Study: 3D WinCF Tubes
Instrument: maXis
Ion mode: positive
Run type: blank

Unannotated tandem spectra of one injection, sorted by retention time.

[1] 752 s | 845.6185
845.6117[100.0]; 184.0701[40.5]; 147.9878[25.8]; 723.4831[25.6]; 783.5923[25.6]; 146.9795[17.8]; 223.9806[17.8]; 782.5807[17.5]; 766.5829[16.6]; 166.1063[15.6]; 842.6524[15.6]; 329.2025[15.4]; 639.5554[15.4]; 247.9250[14.5]; 659.5264[14.5]; 461.8784[14.2]; 522.5762[14.2]; 730.3434[14.2]; 773.5447[14.2]; 191.8961[14.0]; 659.0569[13.5]; 785.5668[13.5]; 842.7963[13.5]; 77.0394[13.3]; 122.0652[13.3]; 675.5508[13.3]; 784.5766[13.3]; 298.0249[13.0]; 776.5165[13.0]; 784.5250[13.0]; 574.2734[12.8]; 185.0788[12.6]; 362.9222[12.6]; 430.8625[12.1]; 540.1859[12.1]; 723.5206[12.1]

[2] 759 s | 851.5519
782.5635[100.0]; 783.5640[53.0]; 723.4954[21.7]; 184.0685[20.7]; 724.4896[20.0]; 847.6118[19.8]; 723.5612[16.7]; 849.5616[15.4]; 848.6452[13.3]; 164.0536[12.5]; 218.7904[12.5]; 796.5364[12.5]; 146.9796[12.4]; 577.5170[12.4]; 780.2521[12.0]; 101.0670[11.2]; 173.1255[11.0]; 532.1481[10.8]; 788.5071[10.8]; 600.5025[10.5]; 848.6083[10.3]; 86.0927[10.1]; 849.6591[10.1]; 581.3538[9.9]; 848.1921[9.9]; 725.0056[9.5]; 808.0255[9.1]; 479.3338[8.9]; 784.5699[8.9]; 207.8283[8.7]; 790.5256[8.7]; 493.6977[8.6]; 394.0677[8.4]; 577.5591[8.4]; 667.7953[8.4]; 756.5852[8.2]

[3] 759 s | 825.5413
184.0708[100.0]; 756.5461[50.2]; 697.4738[36.0]; 822.5368[27.9]; 823.5511[27.2]; 757.5507[25.1]; 822.6281[20.2]; 146.9817[18.9]; 759.5492[17.9]; 168.9761[16.6]; 573.4814[15.5]; 283.0833[14.7]; 698.4769[14.0]; 814.9738[13.4]; 278.1780[13.2]; 278.1307[13.0]; 583.4839[13.0]; 276.1295[12.8]; 185.0736[12.5]; 285.0969[12.5]; 764.5476[12.3]; 699.4903[12.1]; 86.0946[11.9]; 322.1244[11.9]; 164.0078[11.5]; 376.8225[11.5]; 560.0792[11.5]; 574.4771[11.5]; 216.9213[11.3]; 754.6125[11.3]; 104.1092[11.1]; 339.9214[11.1]; 446.3319[11.1]; 236.1007[10.6]; 321.2086[10.6]; 783.5444[10.6]

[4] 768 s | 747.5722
184.0721[100.0]; 747.5710[62.5]; 587.5302[21.3]; 745.5651[20.8]; 707.5383[18.8]; 707.4906[17.0]; 164.0086[16.4]; 392.2863[16.4]; 361.2770[14.1]; 708.4869[13.9]; 744.5629[13.9]; 125.0003[13.7]; 187.0782[13.5]; 135.1163[12.8]; 146.9603[12.8]; 605.5344[12.6]; 279.2734[12.5]; 210.1822[12.3]; 521.2949[12.3]; 522.3257[11.7]; 95.0849[11.6]; 133.1043[11.6]; 168.1065[11.2]; 443.2507[11.2]; 464.1881[11.2]; 226.9454[10.8]; 84.8888[10.7]; 242.0854[10.1]; 619.5192[10.1]; 745.3637[10.1]; 181.1577[9.9]; 595.3905[9.9]; 705.4996[9.9]; 265.2442[9.7]; 636.4562[9.7]; 145.9908[9.6]

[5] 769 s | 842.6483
297.0937[100.0]; 279.0862[62.7]; 842.6463[47.5]; 298.0975[44.6]; 724.4980[30.6]; 408.2590[27.4]; 772.5170[26.8]; 782.5655[25.1]; 660.5504[21.3]; 69.0762[19.8]; 217.0859[19.8]; 785.5732[19.8]; 186.1392[18.9]; 120.9622[18.7]; 184.0735[17.5]; 783.5766[17.5]; 270.9753[17.2]; 673.4696[17.2]; 186.0769[16.9]; 773.5336[16.9]; 208.1015[16.6]; 297.1588[16.6]; 184.8856[16.3]; 267.2739[16.3]; 642.6014[16.3]; 251.0937[16.0]; 216.9281[15.7]; 468.2802[15.7]; 123.0768[15.5]; 444.9991[15.5]; 639.5594[15.5]; 617.5338[15.2]; 840.6218[15.2]; 164.9952[14.6]; 280.0917[14.6]; 290.9039[14.6]

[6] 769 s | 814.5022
184.0728[100.0]; 207.9941[21.0]; 757.5500[15.5]; 746.5018[15.3]; 759.5314[14.0]; 573.4918[13.3]; 756.5422[12.4]; 698.4792[11.3]; 626.5223[10.9]; 758.5353[9.9]; 812.6145[9.5]; 186.0118[9.0]; 406.0328[8.9]; 628.5353[8.9]; 119.0849[8.6]; 587.6038[8.5]; 120.9654[8.2]; 605.5439[8.1]; 208.0384[7.8]; 146.9828[7.6]; 185.0803[7.4]; 190.0899[7.0]; 627.5250[7.0]; 748.5653[7.0]; 264.2600[6.6]; 86.0912[6.5]; 148.9290[6.4]; 167.9834[6.4]; 168.9406[6.4]; 604.5406[6.4]; 812.5268[6.4]; 447.2875[6.0]; 751.5308[6.0]; 799.6141[6.0]; 690.6027[5.9]; 812.4083[5.9]

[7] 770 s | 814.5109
184.0729[100.0]; 698.4846[23.3]; 756.5594[22.4]; 207.9991[20.9]; 810.5825[20.1]; 746.5117[18.6]; 758.5461[18.4]; 612.5435[16.9]; 760.5847[16.2]; 812.5289[16.2]; 627.5168[15.6]; 353.1986[15.4]; 697.4820[15.0]; 812.6069[14.3]; 811.6124[14.1]; 168.9106[13.9]; 324.8884[13.5]; 377.2779[13.5]; 629.5508[13.0]; 433.2589[12.8]; 90.9751[12.6]; 654.4767[12.6]; 423.9662[12.2]; 577.5363[12.2]; 349.2013[11.7]; 185.0830[11.5]; 373.0656[11.5]; 675.6539[11.3]; 146.9786[11.1]; 319.0315[11.1]; 439.1920[11.1]; 61.0034[10.7]; 613.5574[10.7]; 757.5474[10.5]; 342.3150[10.3]; 672.6087[10.3]

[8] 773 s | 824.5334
184.0712[100.0]; 756.5457[79.9]; 757.5453[40.6]; 146.9780[39.6]; 697.4753[33.2]; 573.4922[23.5]; 322.1233[23.3]; 574.4797[23.0]; 278.1281[21.8]; 822.5337[20.5]; 761.5311[16.8]; 756.6284[16.1]; 698.4786[15.8]; 821.5297[15.3]; 291.2112[15.1]; 323.1387[15.1]; 124.0862[14.9]; 767.5710[14.9]; 781.5191[14.4]; 227.1727[14.1]; 291.7915[14.1]; 824.5244[14.1]; 699.4847[13.9]; 184.1050[13.6]; 759.5402[13.4]; 769.5540[13.4]; 184.0208[12.9]; 297.1060[12.9]; 465.2288[12.4]; 687.5938[12.1]; 516.3723[11.9]; 571.0180[11.9]; 222.0189[11.6]; 391.2903[11.6]; 694.4288[11.4]; 185.0795[11.1]

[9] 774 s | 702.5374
339.2880[100.0]; 184.0717[36.5]; 308.2871[23.9]; 561.5256[23.2]; 562.5154[22.9]; 135.1208[18.7]; 184.1206[18.5]; 97.0957[18.3]; 167.1050[18.0]; 105.0687[17.6]; 227.1967[16.2]; 123.1159[15.9]; 189.0189[15.2]; 267.2874[15.2]; 266.2532[14.8]; 364.2615[14.8]; 283.2838[14.5]; 95.0867[14.3]; 362.6532[13.6]; 226.9494[13.4]; 407.0049[12.9]; 147.1144[12.6]; 308.2626[12.6]; 137.1316[12.4]; 149.1303[12.4]; 313.2703[12.4]; 345.1639[12.4]; 333.2145[12.2]; 337.2753[12.2]; 340.2882[12.2]; 266.2838[11.9]; 313.3794[11.9]; 113.0919[11.7]; 280.2739[11.7]; 432.0510[11.7]; 565.0059[11.7]

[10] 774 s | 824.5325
184.0717[100.0]; 697.4708[50.8]; 756.5432[50.6]; 757.5464[49.7]; 758.5477[27.9]; 573.4799[22.9]; 822.5507[19.8]; 221.0888[17.7]; 146.9814[17.3]; 699.4900[17.3]; 753.1349[16.0]; 766.5765[14.8]; 698.4881[13.9]; 537.2384[13.5]; 117.0964[13.3]; 783.5090[13.3]; 821.6027[13.0]; 346.9337[12.8]; 291.2169[12.4]; 120.0087[12.1]; 655.4486[12.1]; 271.2412[11.9]; 280.0863[11.9]; 519.4372[11.7]; 164.0070[11.5]; 219.2041[11.5]; 269.2217[11.5]; 618.3484[11.5]; 763.5762[11.5]; 551.4915[11.2]; 53.9860[11.0]; 124.0812[11.0]; 677.4636[11.0]; 207.0914[10.8]; 207.1200[10.8]; 572.6793[10.8]

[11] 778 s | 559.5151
559.5161[100.0]; 164.8728[12.9]; 473.3012[10.3]; 158.9590[9.1]; 507.5099[9.1]; 502.5334[8.9]; 226.9421[8.7]; 296.1627[8.7]; 540.8206[8.6]; 445.3434[7.7]; 437.3336[7.6]; 323.9485[7.4]; 516.5287[7.4]; 478.4877[7.2]; 386.4433[7.0]; 156.9926[6.5]; 552.3510[6.3]; 433.2897[5.7]; 399.0138[5.5]; 546.3591[5.0]; 292.2885[4.6]; 289.0322[4.3]; 377.2836[4.3]; 232.8933[4.1]

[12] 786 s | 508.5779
508.5783[100.0]; 254.2840[11.7]; 97.0960[11.5]; 413.7958[11.0]; 121.0341[10.7]; 176.0677[10.5]; 468.2063[10.0]; 256.2922[9.7]; 282.3118[9.7]; 465.5046[9.7]; 135.0034[9.3]; 285.3023[9.3]; 293.2067[9.2]; 483.6970[9.2]; 284.3026[9.0]; 365.1646[8.8]; 334.8177[8.7]; 289.0754[8.5]; 357.2121[8.5]; 184.8826[8.1]; 493.5309[8.1]; 504.7002[8.0]; 284.3261[7.8]; 506.3181[7.8]; 256.2592[7.6]; 287.2902[7.6]; 135.0426[7.5]; 234.9998[7.5]; 502.2964[7.5]; 506.5618[7.3]; 62.9326[7.1]; 284.2591[7.0]; 326.1411[6.8]; 303.7014[6.3]; 425.3105[6.3]; 506.3987[6.3]

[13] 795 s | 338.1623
296.1512[100.0]; 336.1905[31.6]; 215.0963[26.6]; 172.0854[25.1]; 149.0894[22.5]; 297.1538[18.9]; 254.1365[17.9]; 110.0710[15.7]; 319.1657[15.2]; 237.1091[15.0]; 253.1407[14.8]; 122.0756[13.7]; 243.2727[13.7]; 213.1140[12.6]; 299.1536[12.2]; 72.9490[12.0]; 239.0988[11.8]; 204.1234[11.6]; 200.0963[11.3]; 252.1075[11.3]; 212.0954[11.1]; 188.0892[10.9]; 266.1478[10.9]; 320.1674[10.9]; 278.9028[10.5]; 278.1475[10.4]; 198.0954[10.2]; 223.0938[10.2]; 155.0584[10.0]; 296.2964[10.0]; 180.0899[9.8]; 298.1505[9.8]; 214.0996[9.6]; 221.0941[9.6]; 256.1351[9.6]; 237.1278[9.4]

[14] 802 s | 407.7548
355.1943[100.0]; 347.1871[42.2]; 334.1601[40.8]; 337.1772[39.0]; 329.1822[34.0]; 181.0272[32.8]; 184.0720[32.8]; 167.0391[31.1]; 163.0137[29.6]; 338.1801[23.2]; 285.1416[22.0]; 121.0999[21.1]; 309.1481[21.1]; 331.2177[20.5]; 85.1054[19.9]; 264.2657[19.9]; 264.8698[19.9]; 291.7181[19.9]; 354.1854[19.9]; 178.0492[19.4]; 86.0940[19.1]; 351.1262[19.1]; 359.8135[19.1]; 345.1949[18.5]; 357.1920[18.2]; 401.2441[18.2]; 139.0009[17.9]; 241.0565[17.9]; 260.0083[17.9]; 309.1965[17.9]; 313.1928[17.9]; 356.1464[17.6]; 168.0013[17.3]; 214.9824[17.3]; 221.9813[17.3]; 260.8841[17.3]

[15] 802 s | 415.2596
86.0952[100.0]; 327.1661[46.2]; 311.1599[45.8]; 347.1909[43.3]; 240.1001[39.6]; 181.0276[38.5]; 335.1598[37.8]; 184.0718[37.5]; 328.1732[33.1]; 274.0149[32.4]; 333.1773[32.4]; 359.1743[32.4]; 329.1774[31.3]; 163.0132[30.5]; 309.1456[28.7]; 163.0450[28.0]; 334.7854[24.7]; 337.1720[24.7]; 116.9340[24.4]; 173.0110[24.4]; 132.9969[24.0]; 191.1437[23.3]; 261.2342[23.3]; 154.9393[22.9]; 189.0065[22.9]; 215.9658[22.9]; 292.0271[22.9]; 321.1100[22.9]; 319.2319[22.5]; 310.1654[22.2]; 355.1929[22.2]; 383.2179[22.2]; 290.0534[21.8]; 389.3205[21.5]; 360.1756[21.1]; 214.0129[20.7]
